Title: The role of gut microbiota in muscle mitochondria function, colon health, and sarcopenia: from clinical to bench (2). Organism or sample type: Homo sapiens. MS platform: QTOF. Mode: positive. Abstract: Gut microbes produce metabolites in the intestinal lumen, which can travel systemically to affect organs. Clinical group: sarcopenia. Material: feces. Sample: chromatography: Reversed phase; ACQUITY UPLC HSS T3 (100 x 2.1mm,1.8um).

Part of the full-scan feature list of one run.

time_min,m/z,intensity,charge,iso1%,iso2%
2.41,234.116,3.3e2,-,-,-
2.41,128.951,3.0e2,-,-,-
2.42,281.112,8.6e2,-,-,-
2.42,119.073,7.1e2,-,-,-
2.42,344.254,5.1e2,-,-,-
2.42,420.251,4.6e2,-,-,-
2.42,317.206,4.2e2,-,-,-
2.42,276.134,4.1e2,-,-,-
2.42,233.149,3.7e2,-,-,-
2.42,287.269,3.7e2,-,-,-
2.43,263.140,1.1e3,-,-,-
2.43,294.154,7.8e2,-,-,-
2.43,141.007,3.7e2,-,-,-
2.44,315.084,4.7e2,-,-,-
2.44,167.070,3.5e2,-,-,-
2.44,275.106,2.7e2,-,-,-
2.45,289.212,6.7e2,-,-,-
2.45,213.043,5.1e2,-,-,-
2.45,225.074,3.9e2,-,-,-
2.45,307.166,3.1e2,-,-,-
2.46,253.070,8.5e2,-,-,-
2.46,243.086,6.8e2,-,-,-
2.46,288.107,5.4e2,-,-,-
2.46,61.527,3.0e2,-,-,-
2.46,251.089,7.7e2,-,-,-
2.46,255.123,3.2e2,-,-,-
2.47,268.166,1.1e3,-,-,-
2.47,254.186,9.1e2,-,-,-
2.47,113.030,6.6e2,-,-,-
2.47,90.056,4.3e2,-,-,-
2.47,160.096,3.5e2,-,-,-
2.47,346.165,3.1e2,-,-,-
2.48,459.146,1.1e3,-,-,-
2.48,232.097,8.3e2,-,-,-
2.48,279.181,4.5e2,-,-,-
2.48,74.932,3.5e2,-,-,-
2.49,272.128,1.2e3,-,-,-
2.49,239.150,6.3e2,-,-,-
2.49,259.201,5.2e2,-,-,-
2.50,385.110,7.7e2,-,-,-
2.50,380.155,7.0e2,-,-,-
2.50,382.222,6.9e2,-,-,-
2.50,466.160,6.7e2,-,-,-
2.50,241.106,4.9e2,-,-,-
2.50,323.196,4.0e2,-,-,-
2.50,71.050,3.0e2,-,-,-
2.50,115.954,2.6e2,-,-,-
2.51,412.279,6.5e2,-,-,-
2.51,95.085,3.4e2,-,-,-
2.51,156.978,3.0e2,-,-,-
2.51,285.131,2.9e2,-,-,-
2.51,136.076,5.4e2,-,-,-
2.51,325.127,4.7e2,-,-,-
2.51,281.186,3.8e2,-,-,-
2.51,153.979,3.3e2,-,-,-
2.51,217.155,3.0e2,-,-,-
2.51,338.967,2.7e2,-,-,-
2.52,127.075,6.7e2,-,-,-
2.52,344.114,4.5e2,-,-,-
2.52,195.064,2.9e2,-,-,-
2.53,303.170,1.1e3,-,-,-
2.53,352.211,7.2e2,-,-,-
2.53,250.144,5.5e2,-,-,-
2.53,239.089,4.7e2,-,-,-
2.53,118.086,4.4e2,-,-,-
2.53,191.022,3.3e2,-,-,-
2.54,174.113,5.0e2,-,-,-
2.54,107.967,3.4e2,-,-,-
2.54,330.202,3.0e2,-,-,-
2.55,272.232,7.4e2,-,-,-
2.56,183.101,7.8e2,-,-,-
2.56,190.050,6.5e2,-,-,-
2.56,274.140,4.2e2,-,-,-
2.56,56.966,2.7e2,-,-,-
2.56,100.944,2.2e2,-,-,-
2.56,120.080,1.1e3,-,-,-
2.56,314.207,7.3e2,-,-,-
2.56,139.075,6.3e2,-,-,-
2.56,455.213,3.7e2,-,-,-
2.56,304.174,3.0e2,-,-,-
2.57,450.175,1.0e3,1,30,-
2.57,280.128,8.4e2,-,-,-
2.57,228.124,4.5e2,-,-,-
2.57,338.141,4.0e2,-,-,-
2.57,128.951,2.8e2,-,-,-
2.58,330.197,3.9e2,-,-,-
2.58,111.080,2.4e2,-,-,-
2.59,156.102,4.8e2,-,-,-
2.59,386.228,4.6e2,-,-,-
2.59,153.054,2.4e2,-,-,-
2.59,201.110,2.4e2,-,-,-
2.60,326.037,9.6e2,-,-,-
2.60,230.096,8.5e2,-,-,-
2.60,281.149,6.7e2,-,-,-
2.60,384.164,3.6e2,-,-,-
2.61,107.049,8.6e2,-,-,-
2.61,132.102,4.1e2,-,-,-
2.61,297.154,7.9e2,-,-,-
2.61,158.117,7.1e2,-,-,-
2.61,207.148,6.1e2,-,-,-
2.61,114.066,3.6e2,-,-,-
2.61,283.115,3.6e2,-,-,-
2.61,316.222,2.9e2,-,-,-
2.62,267.168,1.1e3,-,-,-
2.62,95.049,8.4e2,-,-,-
2.62,253.105,8.0e2,-,-,-
2.62,253.068,5.2e2,-,-,-
2.63,309.191,6.1e2,-,-,-
2.63,285.144,5.4e2,-,-,-
2.63,139.039,4.1e2,-,-,-
2.64,387.190,7.5e2,-,-,-
2.64,155.070,5.4e2,-,-,-
2.64,307.201,4.6e2,-,-,-
2.64,265.068,4.4e2,-,-,-
2.64,358.196,3.8e2,-,-,-
2.64,85.029,3.3e2,-,-,-
2.64,377.206,3.3e2,-,-,-
2.64,172.097,3.0e2,-,-,-
2.65,210.113,6.9e2,-,-,-
2.66,254.175,8.6e2,-,-,-
2.66,237.110,6.6e2,-,-,-
2.66,181.085,5.1e2,-,-,-
2.66,214.109,3.2e2,-,-,-
2.66,273.086,3.1e2,-,-,-
2.66,336.228,8.1e2,-,-,-
2.67,252.159,5.2e2,-,-,-
2.67,385.141,3.6e2,-,-,-
2.67,239.149,3.5e2,-,-,-
2.68,195.101,8.5e2,-,-,-
2.68,325.175,7.8e2,-,-,-
2.68,141.005,3.2e2,-,-,-
2.68,56.966,3.1e2,-,-,-
2.69,169.086,1.0e3,-,-,-
2.69,364.136,6.0e2,-,-,-
2.70,136.075,6.0e2,-,-,-
2.70,460.276,4.6e2,-,-,-
2.71,153.091,1.2e3,-,-,-
2.71,151.075,9.2e2,-,-,-
2.71,197.117,7.0e2,-,-,-
2.71,309.180,6.3e2,-,-,-
2.71,95.085,4.4e2,-,-,-
2.71,345.117,4.3e2,-,-,-
2.71,87.044,3.9e2,-,-,-
2.71,328.186,3.3e2,-,-,-
2.71,193.084,6.1e2,-,-,-
2.71,223.142,5.4e2,-,-,-
2.72,227.127,4.4e2,-,-,-
2.72,295.116,3.9e2,-,-,-
2.72,272.937,3.5e2,-,-,-
2.72,85.065,3.3e2,-,-,-
2.73,258.099,6.9e2,-,-,-
2.73,235.095,3.2e2,-,-,-
2.73,283.115,3.1e2,-,-,-
2.73,125.060,2.3e2,-,-,-
2.74,444.243,1.1e3,-,-,-
2.74,251.089,6.8e2,-,-,-
2.74,113.060,5.4e2,-,-,-
2.74,79.055,3.6e2,-,-,-
2.74,239.127,3.4e2,-,-,-
2.74,93.070,3.1e2,-,-,-
2.74,71.050,3.1e2,-,-,-
2.75,209.079,6.9e2,-,-,-
2.75,97.065,5.0e2,-,-,-
2.75,107.967,3.5e2,-,-,-
2.75,137.097,3.1e2,-,-,-
2.75,120.081,1.0e3,-,-,-
2.75,188.073,6.7e2,-,-,-
2.75,81.033,5.6e2,-,-,-
2.75,155.107,5.0e2,-,-,-
2.75,332.217,4.5e2,-,-,-
2.75,105.070,2.5e2,-,-,-
2.76,210.113,1.1e3,-,-,-
2.76,180.102,7.0e2,-,-,-
2.76,269.140,3.7e2,-,-,-
2.76,128.951,2.9e2,-,-,-
2.77,334.212,8.7e2,-,-,-
2.77,123.081,4.6e2,-,-,-
2.77,165.090,4.4e2,-,-,-
2.77,211.133,3.5e2,-,-,-
2.78,211.095,1.1e3,-,-,-
2.78,213.112,8.6e2,-,-,-
2.78,171.101,5.8e2,-,-,-
2.78,367.151,5.6e2,-,-,-
2.78,255.121,5.4e2,-,-,-
2.78,305.184,4.1e2,-,-,-
2.78,126.022,3.9e2,-,-,-
2.78,191.022,3.1e2,-,-,-
2.79,99.044,8.6e2,-,-,-
2.79,141.091,5.8e2,-,-,-
2.79,267.121,4.4e2,-,-,-
2.79,112.953,3.2e2,-,-,-
2.79,185.116,3.2e2,-,-,-
2.80,465.193,9.2e2,-,-,-
2.80,201.159,7.9e2,-,-,-
2.80,345.212,6.4e2,-,-,-
2.80,379.136,4.4e2,-,-,-
2.80,130.065,3.8e2,-,-,-
2.80,293.222,3.3e2,-,-,-
2.82,229.098,5.4e2,-,-,-
2.82,318.202,4.5e2,-,-,-
